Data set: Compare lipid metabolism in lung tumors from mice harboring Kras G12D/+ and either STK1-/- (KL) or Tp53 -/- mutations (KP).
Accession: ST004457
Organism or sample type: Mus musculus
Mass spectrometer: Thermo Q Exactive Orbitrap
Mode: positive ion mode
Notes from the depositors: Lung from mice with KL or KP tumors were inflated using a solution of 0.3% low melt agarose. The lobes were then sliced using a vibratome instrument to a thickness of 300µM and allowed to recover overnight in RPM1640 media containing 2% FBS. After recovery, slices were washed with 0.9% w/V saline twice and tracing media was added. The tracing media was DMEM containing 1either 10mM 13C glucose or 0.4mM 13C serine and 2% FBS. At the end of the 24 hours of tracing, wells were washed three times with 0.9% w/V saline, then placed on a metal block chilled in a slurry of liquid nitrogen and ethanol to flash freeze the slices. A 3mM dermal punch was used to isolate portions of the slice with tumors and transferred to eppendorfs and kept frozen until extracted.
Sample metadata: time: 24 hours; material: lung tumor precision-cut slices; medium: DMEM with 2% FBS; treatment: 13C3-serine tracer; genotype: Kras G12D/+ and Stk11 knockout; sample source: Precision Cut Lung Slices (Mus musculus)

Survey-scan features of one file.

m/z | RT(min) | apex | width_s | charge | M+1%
528.308 | 7.37 | 3.9e6 | 6 | - | -
427.361 | 7.37 | 2.3e6 | 7 | - | -
479.333 | 7.37 | 9.9e5 | 4 | - | -
546.355 | 7.38 | 7.3e6 | 7 | 1 | 35
319.284 | 7.38 | 1.7e6 | 6 | 1 | 27
370.331 | 7.38 | 1.4e6 | 6 | 1 | 29
315.174 | 7.38 | 1.8e6 | 6 | 1 | 28
322.274 | 7.38 | 1.7e6 | 6 | 1 | 30
426.357 | 7.39 | 8.1e6 | 7 | - | -
495.310 | 7.39 | 2.4e6 | 5 | - | -
529.311 | 7.39 | 9.3e5 | 7 | - | -
336.310 | 7.39 | 8.5e5 | 5 | - | -
534.295 | 7.40 | 3.8e6 | 17 | 1 | 32
513.318 | 7.40 | 3.7e6 | 5 | 1 | 27
520.328 | 7.40 | 1.7e6 | 17 | - | -
336.326 | 7.40 | 1.5e6 | 7 | 1 | 19
475.297 | 7.41 | 1.6e6 | 5 | 1 | 33
492.325 | 7.41 | 7.6e5 | 5 | - | -
424.282 | 7.42 | 8.5e5 | 6 | - | -
436.282 | 7.43 | 4.0e6 | 6 | 1 | 25
313.273 | 7.43 | 3.1e6 | 7 | 1 | 20
444.368 | 7.43 | 1.2e6 | 7 | 1 | 26
476.275 | 7.44 | 6.2e6 | 8 | 1 | 26
555.388 | 7.44 | 2.6e6 | 8 | 1 | 27
622.407 | 7.44 | 2.6e6 | 10 | - | -
325.235 | 7.45 | 4.2e6 | 6 | - | -
409.331 | 7.46 | 4.9e6 | 5 | 1 | 26
526.431 | 7.46 | 9.4e5 | 6 | 1 | 31
309.349 | 7.47 | 3.6e6 | 10 | 1 | 19
504.308 | 7.47 | 3.0e6 | 6 | 1 | 27
408.323 | 7.47 | 8.1e5 | 5 | - | -
302.305 | 7.48 | 4.3e6 | 8 | - | -
304.312 | 7.48 | 3.8e6 | 9 | 1 | 16
570.355 | 7.48 | 2.8e6 | 6 | 1 | 35
339.326 | 7.48 | 1.5e6 | 5 | 1 | 26
339.289 | 7.48 | 8.5e5 | 6 | 1 | 29
623.411 | 7.48 | 7.9e5 | 10 | - | -
275.258 | 7.50 | 1.7e6 | 5 | 1 | 20
303.308 | 7.51 | 2.4e6 | 10 | - | -
636.423 | 7.51 | 1.5e6 | 11 | 1 | 34
636.387 | 7.52 | 8.3e5 | 8 | 1 | 39
462.297 | 7.53 | 2.9e6 | 5 | 1 | 28
377.268 | 7.53 | 8.0e5 | 5 | 1 | 23
360.362 | 7.54 | 2.3e6 | 12 | 1 | 27
352.321 | 7.55 | 2.2e6 | 6 | 1 | 23
430.331 | 7.55 | 7.5e5 | 6 | - | -
572.371 | 7.56 | 3.5e6 | 6 | 1 | 31
560.311 | 7.56 | 3.0e6 | 7 | 1 | 29
482.405 | 7.56 | 1.1e6 | 5 | 1 | 28
581.403 | 7.57 | 2.1e6 | 7 | 1 | 31
528.307 | 7.57 | 1.4e6 | 6 | 1 | 32
527.385 | 7.57 | 1.0e6 | 6 | 1 | 27
344.261 | 7.58 | 1.7e6 | 13 | 1 | 19
414.357 | 7.58 | 1.4e6 | 6 | 1 | 26
515.387 | 7.58 | 6.9e6 | 6 | 1 | 27
638.439 | 7.58 | 1.2e6 | 6 | 1 | 34
546.343 | 7.59 | 1.4e6 | 12 | - | -
353.268 | 7.59 | 7.5e5 | 8 | - | -
379.238 | 7.62 | 1.6e6 | 5 | 1 | 27
438.379 | 7.65 | 9.6e5 | 6 | - | -
348.289 | 7.65 | 5.4e6 | 6 | 1 | 22
650.439 | 7.66 | 9.2e6 | 10 | 1 | 37
353.245 | 7.66 | 2.6e6 | 6 | 1 | 24
301.211 | 7.66 | 2.2e6 | 9 | - | -
548.371 | 7.66 | 2.0e6 | 5 | 1 | 30
530.324 | 7.66 | 1.8e6 | 6 | 1 | 35
693.454 | 7.66 | 1.6e6 | 6 | 1 | 36
596.371 | 7.66 | 9.0e5 | 5 | 1 | 41
688.499 | 7.67 | 1.9e6 | 6 | 1 | 36
532.337 | 7.68 | 5.6e6 | 5 | 1 | 24
403.305 | 7.68 | 3.4e6 | 6 | 1 | 24
325.235 | 7.68 | 1.2e6 | 6 | 1 | 14
570.353 | 7.68 | 1.1e6 | 5 | 1 | 30
452.373 | 7.68 | 1.0e6 | 5 | 1 | 34
268.300 | 7.68 | 7.4e5 | 9 | 1 | 21
425.287 | 7.69 | 6.4e6 | 5 | 1 | 22
502.290 | 7.69 | 6.4e6 | 7 | 1 | 26
704.447 | 7.69 | 5.6e6 | 6 | 1 | 36
473.340 | 7.69 | 2.7e6 | 5 | 1 | 26
602.371 | 7.69 | 1.4e6 | 5 | 1 | 31
356.282 | 7.69 | 9.1e5 | 4 | 1 | 18
346.295 | 7.70 | 3.9e6 | 6 | 1 | 22
367.224 | 7.70 | 2.6e6 | 5 | 1 | 21
371.327 | 7.70 | 1.1e6 | 36 | - | -
272.295 | 7.70 | 8.4e5 | 12 | 1 | 27
672.525 | 7.70 | 8.1e5 | 5 | 1 | 33
255.232 | 7.71 | 1.4e6 | 10 | 1 | 19
504.333 | 7.71 | 1.1e6 | 5 | 1 | 15
355.252 | 7.71 | 7.7e5 | 7 | 1 | 26
429.318 | 7.72 | 3.0e6 | 5 | 1 | 23
672.421 | 7.72 | 1.3e6 | 7 | 1 | 38
365.277 | 7.72 | 1.0e6 | 8 | 1 | 15
434.339 | 7.72 | 9.6e5 | 7 | 1 | 33
536.334 | 7.72 | 9.4e5 | 6 | 1 | 35
456.321 | 7.72 | 8.8e5 | 5 | - | -
594.353 | 7.73 | 5.4e6 | 4 | 1 | 30
357.240 | 7.73 | 1.6e6 | 4 | 1 | 23
580.397 | 7.73 | 1.1e6 | 7 | - | -
317.247 | 7.74 | 3.1e6 | 5 | 1 | 21
309.240 | 7.74 | 2.2e6 | 4 | 1 | 17
